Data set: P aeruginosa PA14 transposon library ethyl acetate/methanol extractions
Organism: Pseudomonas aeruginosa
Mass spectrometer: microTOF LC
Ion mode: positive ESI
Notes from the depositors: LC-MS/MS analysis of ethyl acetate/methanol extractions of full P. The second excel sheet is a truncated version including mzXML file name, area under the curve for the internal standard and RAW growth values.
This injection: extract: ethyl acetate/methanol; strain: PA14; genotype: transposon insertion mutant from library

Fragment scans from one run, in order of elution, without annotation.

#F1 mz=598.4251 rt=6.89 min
strong (>30%): 71.0878 144.0838 166.0887 199.1113 401.2433 420.2181 469.3449 538.9427 549.9631 595.4866

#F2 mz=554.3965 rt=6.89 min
strong (>30%): 89.0590 140.0876 144.0838 155.0734 230.1583 375.2002 421.2598 551.3139 551.6341 552.6583

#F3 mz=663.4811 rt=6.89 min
strong (>30%): 439.2024 495.2670 551.3291
medium (5-30%): 327.0776 383.1399 440.2019 496.2679 552.3303 607.3889 608.3928

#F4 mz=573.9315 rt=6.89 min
strong (>30%): 126.0779 144.0838 188.0975 221.2059 300.8525 378.2188 404.2109 446.1907 534.3801 569.3075

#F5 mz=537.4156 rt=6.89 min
strong (>30%): 354.8052 479.2701 517.4539 533.9234 534.3506

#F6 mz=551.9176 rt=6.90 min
strong (>30%): 133.0934 150.1367 154.0353 177.1170 271.2808 283.1661 289.1718 299.3729 333.1481 439.2037

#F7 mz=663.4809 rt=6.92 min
strong (>30%): 383.1420 439.2021 495.2654 551.3290
medium (5-30%): 327.0778 440.2054 496.2663 552.3312 607.3922 608.3956

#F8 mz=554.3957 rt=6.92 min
strong (>30%): 114.1369 133.0890 144.0762 309.1902 357.6684 377.2154 482.2609 525.2985 538.8983 551.6685

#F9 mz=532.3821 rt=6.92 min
strong (>30%): 124.0820 143.0147 175.1039 228.1418 333.1975 377.2154 443.3007 512.3773 525.2693 529.1036

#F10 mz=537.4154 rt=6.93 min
strong (>30%): 149.1387 185.0157 257.2525 286.1837 427.2243 495.2811

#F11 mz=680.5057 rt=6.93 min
strong (>30%): 439.1996 495.2668 496.2676 551.3282 607.3901
medium (5-30%): 383.1403 552.3316 608.3912 663.4503 664.4525

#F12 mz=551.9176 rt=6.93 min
strong (>30%): 178.1279 181.9507 316.2120 513.3878 548.4246

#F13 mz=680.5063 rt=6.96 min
strong (>30%): 439.2021 495.2661 496.2702 551.3262 552.3338 607.3857 608.3938
medium (5-30%): 383.1406 663.4481 664.4569

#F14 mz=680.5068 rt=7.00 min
strong (>30%): 439.2071 495.2627 496.2728 551.3284 552.3251 607.3820 608.3875 663.4531
medium (5-30%): 327.0731 440.1994

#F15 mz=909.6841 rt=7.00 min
strong (>30%): 99.1203 241.1947 244.1267 245.1007 246.1418 283.1657 289.1775 537.3867 714.9869 905.6754

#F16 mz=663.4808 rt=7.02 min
strong (>30%): 383.1418 439.2040 495.2660 551.3276
medium (5-30%): 327.0797 440.2057 496.2686 552.3318 607.3919 608.3984

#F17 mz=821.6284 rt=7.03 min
strong (>30%): 158.1038 161.1145 179.1158 314.3668 419.2643 458.4307 488.3264 488.8318 493.7072 571.8195

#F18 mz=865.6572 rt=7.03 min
strong (>30%): 131.1591 160.0655 177.1168 198.0870 199.1255 200.1467 205.1552 397.2311 532.3774 532.8776

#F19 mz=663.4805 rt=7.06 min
strong (>30%): 383.1396 439.2003 495.2648 551.3277
medium (5-30%): 327.0753 440.2077 496.2661 552.3315 607.3870 608.3950

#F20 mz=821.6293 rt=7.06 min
strong (>30%): 133.0933 158.0960 160.0818 161.1077 178.1107 383.1431 488.3343 488.8397 489.3408 685.6729

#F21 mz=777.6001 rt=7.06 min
strong (>30%): 119.1339 170.1961 244.1338 405.1336 444.3073 444.8045 495.2522 532.8335 603.3196 666.0047

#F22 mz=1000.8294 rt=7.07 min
strong (>30%): 495.2639 551.3284 607.3882 608.3932 663.4540 664.4622
medium (5-30%): 439.2021 496.2725 552.3345 665.4561

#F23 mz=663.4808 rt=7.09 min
strong (>30%): 439.2041 495.2664 551.3299
medium (5-30%): 327.0773 383.1416 384.1459 440.2087 496.2692 552.3334 607.3929

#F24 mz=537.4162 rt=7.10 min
strong (>30%): 172.1164 369.2095 425.8163 462.2747 471.1064
medium (5-30%): 140.1481 208.0783 286.0335 367.1017 439.2042

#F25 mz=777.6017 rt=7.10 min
strong (>30%): 83.0877 134.0955 137.1387 260.1643 500.9149 545.3099 607.3984 608.3983 663.4488 753.1331

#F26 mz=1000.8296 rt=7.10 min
strong (>30%): 495.2641 551.3254 607.3913 608.3914 663.4518 664.4561
medium (5-30%): 439.2011 496.2664 552.3305 609.3909

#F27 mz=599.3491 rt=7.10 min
strong (>30%): 111.1202 117.0907 172.0809 173.1528 211.0864 241.1261 260.1687 448.3750 597.4991

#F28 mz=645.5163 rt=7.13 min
strong (>30%): 601.3386 602.3416
medium (5-30%): 112.0831 184.1673 190.1225 219.1822 525.4160 603.3544 604.3392 621.7458

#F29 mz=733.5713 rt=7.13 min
strong (>30%): 395.3289 396.3561 398.3382 420.1926 460.9054 513.7062 551.3099 608.4043 664.4774 691.9141

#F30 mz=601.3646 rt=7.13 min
strong (>30%): 599.3290
medium (5-30%): 245.1313 253.2914 303.2679 445.3032 470.2989 488.3273 597.3554 598.6017 598.8986

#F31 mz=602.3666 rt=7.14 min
strong (>30%): 599.3241 600.3217 600.6970
medium (5-30%): 133.0936 365.2425 489.2997 507.2976 588.3696 598.9298 599.2067

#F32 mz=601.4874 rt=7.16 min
strong (>30%): 267.1394 327.2095 367.9512 463.0967 481.2674 505.2989 545.3539 598.4253 599.3156 599.8768

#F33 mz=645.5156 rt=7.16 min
strong (>30%): 601.3358
medium (5-30%): 159.9609 309.1228 491.2324 538.4100 602.3376 604.3539
weak (<5%): 642.2048 642.8951

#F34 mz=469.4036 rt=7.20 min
strong (>30%): 172.1167 467.3361
medium (5-30%): 167.1084 173.1270 205.2005 233.1554 242.9795 427.3022 439.3305 466.4346

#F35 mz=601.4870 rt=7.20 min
strong (>30%): 152.1501 165.0794 271.1121 279.1895 288.1924 505.2877 535.4105 567.4070 598.8791 599.3352

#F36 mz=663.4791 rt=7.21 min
strong (>30%): 383.1393 439.2018 495.2631 496.2774 551.3244 607.3865
medium (5-30%): 311.2887 440.2012 552.3232 608.3950

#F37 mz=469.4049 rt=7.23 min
strong (>30%): 172.1187
medium (5-30%): 99.0820 116.0502 159.0025 174.1094 209.0899 270.2415 286.0253 311.2996 467.3484

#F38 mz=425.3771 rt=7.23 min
strong (>30%): 423.3244
medium (5-30%): 147.1212 163.1522 204.0788 251.0532 257.2209 309.3683 385.2409 407.2987 409.2909

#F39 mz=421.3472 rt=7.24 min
strong (>30%): 137.1380 149.0274 407.2906 419.3446
medium (5-30%): 267.9934 363.2092 377.2442 408.3174

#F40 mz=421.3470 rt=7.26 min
strong (>30%): 407.2967
medium (5-30%): 149.0250 170.9198 175.1117 283.2295 302.1574 351.2351 391.2485 401.3951 419.3442

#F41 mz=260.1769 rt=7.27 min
strong (>30%): 175.0638
medium (5-30%): 118.0646 146.0640 147.0704 176.0745 186.0861 188.0706 189.0771 203.1244 258.1520

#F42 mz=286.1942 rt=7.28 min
strong (>30%): 175.0624 186.0551
medium (5-30%): 146.0596 147.0620 160.0652 174.0558 187.0580 188.0721 201.0760 246.8796

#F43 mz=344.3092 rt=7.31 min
strong (>30%): 189.0867 225.1672 286.2206 315.2721 328.2606 329.2725 341.2622
medium (5-30%): 314.2488

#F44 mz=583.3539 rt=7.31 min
strong (>30%): 173.9252 257.1810 270.1797 301.2065 395.1512 497.2809 498.2758 539.3129 540.4236 544.4615

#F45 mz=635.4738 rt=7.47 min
strong (>30%): 207.0591 363.2477 496.3039 509.3150 510.3116 569.3243 593.4674 633.4446

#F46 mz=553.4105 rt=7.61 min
strong (>30%): 313.1857 550.6340
medium (5-30%): 263.1990 298.3501 314.1879 315.1922 551.6344
weak (<5%): 312.1837 520.7842 551.3789

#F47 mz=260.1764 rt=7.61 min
strong (>30%): 147.0736 175.0660 176.0683
medium (5-30%): 188.0751

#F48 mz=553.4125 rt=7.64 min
strong (>30%): 313.1836
medium (5-30%): 263.2037 314.1865 550.6297 551.6313
weak (<5%): 298.3525 312.1769 315.1888

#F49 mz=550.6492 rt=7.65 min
strong (>30%): 313.1853
medium (5-30%): 263.1992 298.3533
weak (<5%): 137.1091 184.1763 282.6953 296.3268 314.1816 424.2929 529.7946

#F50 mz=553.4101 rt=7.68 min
strong (>30%): 313.1836 550.6234 551.6244
medium (5-30%): 286.1708 296.3346 298.3445 304.2317 314.1767 504.6121 551.3965

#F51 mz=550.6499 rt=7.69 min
strong (>30%): 298.3480 313.1747
medium (5-30%): 249.2277 263.2038 276.1082 296.3236 299.3376 508.2986 548.6182

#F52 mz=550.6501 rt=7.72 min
strong (>30%): 243.1277 297.3453 298.3440 299.3546 313.1914 485.3562 508.3136

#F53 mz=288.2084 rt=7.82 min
strong (>30%): 175.0673 186.0597 188.0636 230.1191 285.3362 286.1860
medium (5-30%): 146.0950 187.0557 189.0774 200.0833

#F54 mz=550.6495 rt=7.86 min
strong (>30%): 217.1288 463.3558 548.4376

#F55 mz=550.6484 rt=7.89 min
strong (>30%): 298.3439
medium (5-30%): 227.1895 286.1878 308.1595 547.3569

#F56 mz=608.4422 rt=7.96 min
strong (>30%): 149.0447 172.1302 301.0726 355.0681 418.2589 440.3783 473.4395 498.2910 544.2213 605.4021

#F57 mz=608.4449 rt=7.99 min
strong (>30%): 244.0931 371.1108 471.4026 493.3374 520.3118 550.3344

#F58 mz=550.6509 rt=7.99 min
strong (>30%): 298.3474
medium (5-30%): 213.1646 258.1722 296.3315 299.3624 339.1209 458.4019 547.4374

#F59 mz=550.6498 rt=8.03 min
strong (>30%): 226.9502 291.1596 298.3461
medium (5-30%): 477.9327 547.4413 548.4803

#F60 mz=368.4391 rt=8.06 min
strong (>30%): 287.1267 296.2488 301.2172 324.3236 325.3096 366.3510
